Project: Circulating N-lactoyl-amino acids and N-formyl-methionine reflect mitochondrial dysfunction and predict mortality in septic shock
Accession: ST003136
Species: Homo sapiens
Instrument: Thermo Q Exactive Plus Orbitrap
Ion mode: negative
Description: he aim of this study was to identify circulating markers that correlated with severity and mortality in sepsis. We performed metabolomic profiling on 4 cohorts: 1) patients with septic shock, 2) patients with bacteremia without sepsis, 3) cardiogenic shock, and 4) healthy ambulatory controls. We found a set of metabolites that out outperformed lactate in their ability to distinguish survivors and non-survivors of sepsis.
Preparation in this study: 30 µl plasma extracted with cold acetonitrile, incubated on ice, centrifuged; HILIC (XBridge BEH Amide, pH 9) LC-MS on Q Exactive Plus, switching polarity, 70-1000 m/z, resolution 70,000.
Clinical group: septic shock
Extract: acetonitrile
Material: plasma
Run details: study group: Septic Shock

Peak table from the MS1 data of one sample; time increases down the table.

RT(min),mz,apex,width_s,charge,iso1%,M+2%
8.04,91.030,2.2e5,56,-,-,-
8.04,178.059,4.5e4,15,-,-,-
8.06,255.108,7.3e5,13,1,8,-
8.06,195.086,2.9e5,15,1,7,-
8.06,271.082,2.6e5,13,1,8,-
8.06,369.198,2.1e5,11,1,12,-
8.06,277.090,1.6e5,15,-,-,-
8.06,305.048,1.5e5,13,-,-,-
8.06,337.111,1.4e5,11,-,-,-
8.06,375.067,1.4e5,12,-,-,-
8.06,213.086,8.2e4,10,-,-,-
8.06,391.041,7.4e4,16,-,-,-
8.06,156.078,6.7e4,13,-,-,-
8.06,413.023,5.4e4,17,-,-,-
8.06,359.093,5.3e4,10,-,-,-
8.06,419.114,4.9e4,10,-,-,-
8.06,327.177,4.8e4,7,-,-,-
8.06,397.048,4.6e4,9,-,-,-
8.06,309.037,4.5e4,16,-,-,-
8.06,489.158,4.4e4,10,-,-,-
8.06,216.135,4.0e4,13,-,-,-
8.06,278.001,3.7e4,51,-,-,-
8.06,487.178,3.6e4,13,-,-,-
8.08,347.216,9.5e4,10,-,-,-
8.08,174.102,8.1e4,13,-,-,-
8.08,451.202,5.6e4,11,-,-,-
8.08,114.936,4.5e4,221,-,-,-
8.10,293.064,3.2e5,17,-,-,-
8.10,467.176,4.7e4,10,-,-,-
8.14,195.051,4.8e5,108,-,-,-
8.14,189.125,1.9e5,11,1,11,-
8.14,341.192,1.5e5,11,1,15,-
8.14,107.046,1.1e5,68,-,-,-
8.14,186.077,4.9e4,26,-,-,-
8.14,175.072,4.6e4,52,-,-,-
8.14,461.152,4.3e4,11,-,-,-
8.16,319.064,8.9e5,15,-,-,-
8.16,154.062,7.0e5,22,1,6,-
8.16,94.981,6.6e5,95,-,-,-
8.16,182.032,2.9e5,101,-,-,-
8.16,185.091,2.2e5,15,-,-,-
8.16,293.176,1.7e5,226,-,-,-
8.16,313.186,1.6e5,15,1,15,-
8.16,333.079,1.4e5,10,-,-,-
8.16,313.090,1.1e5,13,-,-,-
8.16,331.100,7.7e4,13,-,-,-
8.16,229.081,5.8e4,17,-,-,-
8.16,321.060,5.7e4,16,-,-,-
8.16,325.162,5.7e4,13,-,-,-
8.16,183.016,5.5e4,107,-,-,-
8.16,423.195,5.1e4,10,-,-,-
8.16,299.170,4.9e4,20,-,-,-
8.16,327.202,4.8e4,10,-,-,-
8.16,104.036,4.8e4,34,-,-,-
8.16,397.041,4.6e4,21,-,-,-
8.16,199.106,4.5e4,10,-,-,-
8.16,193.035,4.3e4,87,-,-,-
8.16,95.981,3.9e4,122,-,-,-
8.16,361.111,3.8e4,12,-,-,-
8.18,267.094,9.9e4,16,-,-,-
8.18,320.063,9.5e4,13,1,23,-
8.18,279.073,8.4e4,9,-,-,-
8.18,118.051,7.5e4,28,-,-,-
8.18,241.117,4.6e4,12,-,-,-
8.18,115.921,4.5e4,12,-,-,-
8.18,241.086,3.9e4,20,-,-,-
8.18,281.110,3.7e4,7,-,-,-
8.20,265.057,2.9e5,16,1,9,-
8.20,247.166,7.0e4,11,-,-,-
8.20,243.075,6.2e4,16,-,-,-
8.20,145.157,4.0e4,6,-,-,-
8.20,281.031,3.9e4,16,-,-,-
8.22,227.102,2.4e5,29,1,10,-
8.22,294.179,4.4e4,42,-,-,-
8.24,347.060,9.8e4,20,-,-,-
8.24,258.182,3.8e4,5,-,-,-
8.26,385.017,6.2e4,22,-,-,-
8.26,309.105,3.6e4,21,-,-,-
8.28,251.042,3.9e4,33,-,-,-
8.45,216.929,1.8e5,295,-,-,-
8.45,198.918,4.5e4,295,-,-,-
8.58,173.130,2.2e5,11,1,11,-
8.60,190.932,4.2e4,19,-,-,-
8.66,336.888,4.2e4,78,-,-,-
8.68,194.947,1.3e5,319,-,-,-
8.68,191.012,1.2e5,29,-,-,-
8.72,191.108,5.5e4,6,-,-,-
8.72,90.028,4.2e4,462,-,-,-
8.79,88.988,2.8e5,36,-,-,-
8.81,191.011,1.2e5,23,-,-,-
8.83,111.009,1.0e6,105,-,-,-
8.87,176.936,6.5e4,309,-,-,-
8.91,317.046,3.7e4,65,-,-,-
8.93,94.981,4.8e5,14,-,-,-
8.93,300.005,7.0e4,52,-,-,-
8.93,465.991,6.2e4,61,-,-,-
8.93,583.913,6.2e4,70,-,-,-
8.96,136.033,4.2e5,9,-,-,-
8.96,204.033,4.0e4,52,-,-,-
8.96,590.005,3.7e4,59,-,-,-
